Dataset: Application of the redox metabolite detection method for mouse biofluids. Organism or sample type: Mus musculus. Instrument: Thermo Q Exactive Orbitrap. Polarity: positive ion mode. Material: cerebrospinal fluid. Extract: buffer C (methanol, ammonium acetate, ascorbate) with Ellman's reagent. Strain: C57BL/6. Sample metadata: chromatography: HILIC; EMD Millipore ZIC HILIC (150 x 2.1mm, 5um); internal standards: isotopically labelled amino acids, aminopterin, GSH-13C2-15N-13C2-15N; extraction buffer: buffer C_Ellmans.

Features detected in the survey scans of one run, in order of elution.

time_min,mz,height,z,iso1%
5.94,319.284,2.0e4,-,-
5.97,185.154,3.3e4,-,-
5.97,195.038,2.8e4,-,-
5.99,451.936,2.4e4,-,-
6.02,600.519,5.9e4,-,-
6.02,145.170,5.2e4,-,-
6.02,127.073,5.0e4,-,-
6.02,211.180,3.3e4,-,-
6.02,354.284,3.2e4,-,-
6.02,392.011,2.9e4,-,-
6.02,396.967,2.5e4,-,-
6.02,117.139,2.3e4,-,-
6.02,493.408,2.2e4,-,-
6.02,229.199,2.2e4,-,-
6.02,285.200,2.0e4,-,-
6.04,138.116,1.0e5,-,-
6.04,630.048,8.3e4,1,29
6.04,417.039,4.7e4,-,-
6.04,230.140,3.9e4,-,-
6.04,198.112,3.7e4,-,-
6.04,112.039,3.5e4,-,-
6.04,459.975,3.1e4,-,-
6.04,846.903,3.0e4,-,-
6.04,621.439,3.0e4,-,-
6.04,736.943,2.9e4,-,-
6.04,144.175,2.6e4,-,-
6.04,153.066,2.5e4,-,-
6.04,334.338,2.4e4,-,-
6.07,475.952,3.3e4,-,-
6.07,220.182,2.9e4,-,-
6.09,175.071,3.1e4,-,-
6.09,239.175,2.9e4,-,-
6.09,125.096,2.9e4,-,-
6.09,79.021,2.5e4,-,-
6.09,127.075,2.4e4,-,-
6.09,127.112,2.0e4,-,-
6.12,189.148,2.6e4,-,-
6.12,280.162,1.9e4,-,-
6.14,632.969,5.0e4,-,-
6.14,214.253,3.4e4,-,-
